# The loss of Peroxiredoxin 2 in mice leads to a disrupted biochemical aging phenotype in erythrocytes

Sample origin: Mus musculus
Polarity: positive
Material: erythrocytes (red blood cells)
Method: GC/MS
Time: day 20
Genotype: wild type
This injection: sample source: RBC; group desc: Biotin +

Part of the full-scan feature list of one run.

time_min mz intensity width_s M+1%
8.12 72.5 3.8e5 1 -
8.14 155.3 4.3e5 1 -
8.15 73.1 2.8e6 1 10
8.15 154.8 3.2e5 1 -
8.15 156.1 4.4e6 1 14
8.15 147.1 8.6e5 2 -
8.15 72.2 4.2e5 2 -
8.17 230.2 4.2e5 2 17
8.38 115.2 3.2e5 2 16
8.79 142.1 8.6e5 1 16
8.79 70.1 4.4e5 1 9
8.82 246.2 1.5e6 1 26
8.82 73.0 1.7e6 2 -
8.82 128.1 6.6e5 1 -
8.82 147.1 6.5e5 2 19
8.82 75.0 3.6e5 2 -
8.83 72.2 3.0e5 2 -
8.85 72.6 3.3e5 2 -
9.08 451.2 4.2e5 1 40
9.08 73.0 6.0e5 3 12
9.27 206.7 2.8e5 2 -
9.29 92.1 3.0e6 1 8
9.29 218.3 8.8e5 1 14
9.29 105.1 3.0e5 1 -
9.29 133.1 2.9e5 1 -
9.30 91.1 2.6e6 2 -
9.30 57.1 3.0e5 1 11
9.35 277.3 3.6e6 1 27
9.35 292.3 1.5e6 1 24
9.35 276.5 4.0e5 2 -
9.35 73.0 4.8e6 1 10
9.35 57.1 8.1e5 1 9
9.35 221.2 7.5e5 1 15
9.35 291.6 3.3e5 1 -
9.35 72.1 3.3e5 1 -
9.41 73.0 9.8e5 1 -
9.41 84.1 6.2e5 1 11
9.41 156.1 5.3e5 1 14
9.46 260.2 3.2e5 1 -
9.56 227.2 3.2e6 1 -
